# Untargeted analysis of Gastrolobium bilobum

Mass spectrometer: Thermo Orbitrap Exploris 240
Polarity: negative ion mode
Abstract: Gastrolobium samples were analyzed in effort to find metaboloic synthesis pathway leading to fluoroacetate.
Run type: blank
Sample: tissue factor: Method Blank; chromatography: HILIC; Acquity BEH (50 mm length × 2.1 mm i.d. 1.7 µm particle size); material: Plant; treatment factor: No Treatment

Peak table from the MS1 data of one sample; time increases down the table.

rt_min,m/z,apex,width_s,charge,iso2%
3.62,335.892,3.4e4,4,-,-
3.63,302.807,4.2e4,4,-,-
3.63,112.988,3.9e4,1,-,-
3.63,150.916,3.7e4,2,-,-
3.63,285.908,3.3e4,3,-,-
3.63,203.075,2.6e4,2,-,-
3.63,343.835,4.3e4,3,-,-
3.63,210.916,3.4e4,6,-,-
3.63,229.002,3.4e4,5,-,-
3.63,327.881,2.7e4,1,-,-
3.63,99.926,1.0e5,2,-,-
3.63,119.924,4.7e4,16,-,-
3.63,93.021,1.6e5,2,-,-
3.63,408.847,4.7e4,7,-,-
3.63,165.895,3.6e4,6,-,-
3.63,298.840,3.4e4,3,-,-
3.63,353.914,2.9e4,2,-,-
3.63,537.792,2.8e4,2,-,-
3.64,535.793,2.6e4,2,-,-
3.64,130.940,6.2e4,3,-,-
3.64,199.890,2.9e4,1,-,-
3.64,279.767,2.8e4,4,-,-
3.64,312.172,2.6e4,2,-,-
3.64,129.936,1.1e5,8,-,-
3.64,191.020,4.1e4,1,-,-
3.64,360.842,4.0e4,4,-,-
3.64,158.975,3.8e4,9,-,-
3.64,200.865,3.8e4,3,-,-
3.64,309.856,3.3e4,4,-,-
3.64,84.939,3.1e4,3,-,-
3.65,227.055,6.4e4,7,-,-
3.65,231.885,3.5e4,2,-,-
3.65,230.901,3.1e4,1,-,-
3.65,182.919,2.5e4,1,-,-
3.65,374.840,2.5e4,1,-,-
3.65,332.827,2.7e4,2,-,-
3.65,182.900,2.6e4,2,-,-
3.65,258.857,4.1e4,10,-,-
3.66,130.940,7.7e4,1,-,-
3.66,343.716,3.8e4,2,-,-
3.66,228.854,3.2e4,2,-,-
3.66,108.936,3.1e4,2,-,-
3.66,189.931,3.0e4,1,-,-
3.66,203.074,3.2e4,6,-,-
3.66,318.737,2.7e4,1,-,-
3.66,200.853,4.0e4,3,-,-
3.66,309.844,3.8e4,4,-,-
3.66,176.859,3.3e4,3,-,-
3.67,99.926,9.7e4,1,-,-
3.67,203.937,4.1e4,11,-,-
3.67,216.860,3.9e4,2,-,-
3.67,312.848,3.8e4,4,-,-
3.67,247.892,3.2e4,3,-,-
3.67,261.851,3.1e4,7,-,-
3.67,227.060,5.6e4,2,-,-
3.67,228.987,3.7e4,6,-,-
3.68,144.931,5.6e4,4,-,-
3.68,360.881,5.0e4,1,-,-
3.68,113.926,3.1e4,3,-,-
3.68,199.864,3.0e4,2,-,-
3.68,100.929,5.5e4,3,-,-
3.68,320.775,4.8e4,5,-,-
3.68,237.839,3.8e4,2,-,-
3.68,116.931,4.0e4,8,-,-
3.68,128.929,9.3e4,10,-,-
3.68,100.937,6.6e4,3,-,-
3.68,418.704,3.5e4,2,-,-
3.68,440.785,3.1e4,1,-,-
3.68,88.004,2.6e4,1,-,-
3.69,368.780,4.5e4,6,-,-
3.69,244.857,3.7e4,1,-,-
3.69,392.837,3.7e4,2,-,-
3.69,508.798,3.0e4,1,-,-
3.69,121.039,3.6e4,3,-,-
3.69,294.850,3.1e4,2,-,-
3.69,408.881,3.1e4,2,-,-
3.69,160.038,3.7e4,1,-,-
3.69,565.712,3.0e4,2,-,-
3.69,308.751,2.6e4,2,-,-
3.69,238.816,4.7e4,1,-,-
3.69,263.823,4.1e4,2,-,-
3.69,193.927,3.9e4,4,-,-
3.69,304.881,3.8e4,3,-,-
3.69,302.807,3.3e4,3,-,-
3.69,343.835,3.0e4,2,-,-
3.70,144.915,6.1e4,3,-,-
3.70,408.847,4.5e4,5,-,-
3.70,82.972,4.1e4,5,-,-
3.70,337.765,3.9e4,2,-,-
3.70,285.909,3.7e4,2,-,-
3.70,80.002,5.9e4,8,-,-
3.70,83.931,3.7e4,9,-,-
3.70,159.919,4.3e4,4,-,-
3.70,360.842,3.7e4,3,-,-
3.70,130.939,6.8e4,2,-,-
3.71,363.943,4.9e4,11,-,-
3.71,241.914,3.0e4,1,-,-
3.71,368.780,4.0e4,4,-,-
3.71,298.839,3.8e4,5,-,-
3.71,84.939,3.2e4,5,-,-
3.71,237.839,2.8e4,1,-,-
3.71,521.813,2.7e4,1,-,-
3.71,100.938,7.4e4,2,-,-
3.71,360.881,4.1e4,1,-,-
3.71,254.794,3.3e4,8,-,-
3.71,203.075,3.2e4,3,-,-
3.71,200.851,5.2e4,8,-,-
3.71,230.902,3.0e4,3,-,-
3.72,219.850,4.3e4,5,-,-
3.72,309.845,4.3e4,3,-,-
3.72,219.833,3.8e4,2,-,-
3.72,565.712,3.0e4,2,-,-
3.72,201.850,3.6e4,1,-,-
3.72,229.002,3.3e4,2,-,-
3.72,226.830,3.2e4,3,-,-
3.72,198.832,2.7e4,2,-,-
3.72,352.868,2.9e4,6,-,-
3.72,308.750,2.8e4,1,-,-
3.73,416.705,5.6e4,4,-,-
3.73,216.860,3.7e4,5,-,-
3.73,418.704,3.4e4,1,-,-
3.73,202.863,3.4e4,5,-,-
3.73,242.176,2.6e4,1,-,-
3.73,158.976,4.2e4,5,-,-
3.73,130.940,8.6e4,3,-,-
3.73,228.987,4.1e4,1,-,-
3.73,197.857,3.7e4,1,-,-
3.73,312.848,3.6e4,3,-,-
3.73,500.784,3.0e4,2,-,-
3.73,328.830,2.7e4,1,-,-
3.73,113.926,2.8e4,1,-,-
3.74,100.929,5.2e4,1,-,-
3.74,318.738,3.8e4,4,-,-
3.74,121.039,3.6e4,1,-,-
3.74,259.816,3.5e4,1,-,-
3.74,327.881,3.3e4,1,-,-
3.74,160.038,3.3e4,1,-,-
3.74,263.908,3.0e4,2,-,-
3.74,118.016,2.7e4,1,-,-
3.75,203.075,3.7e4,2,-,-
3.75,442.781,2.9e4,1,-,-
3.75,279.767,2.7e4,1,-,-
3.75,182.900,2.6e4,3,-,-
3.75,119.924,4.2e4,3,-,-
3.75,392.837,3.6e4,3,-,-
3.75,112.988,3.5e4,2,-,-
3.75,84.939,2.9e4,1,-,-
3.75,136.895,3.1e4,1,-,-
3.76,200.852,6.1e4,3,-,-
3.76,264.859,3.8e4,1,-,-
3.76,176.859,4.3e4,1,-,-
3.76,294.850,3.4e4,2,-,-
3.76,364.875,2.6e4,1,-,-
3.77,227.060,6.3e4,3,-,-
3.77,79.018,4.2e4,6,-,-
3.77,312.172,3.1e4,1,-,-
3.78,318.737,3.4e4,1,-,-
3.78,425.769,2.9e4,2,-,-
3.78,300.920,2.9e4,2,-,-
3.78,505.803,4.0e4,1,-,-
3.78,261.851,4.0e4,2,-,-
3.78,333.918,3.5e4,6,-,-
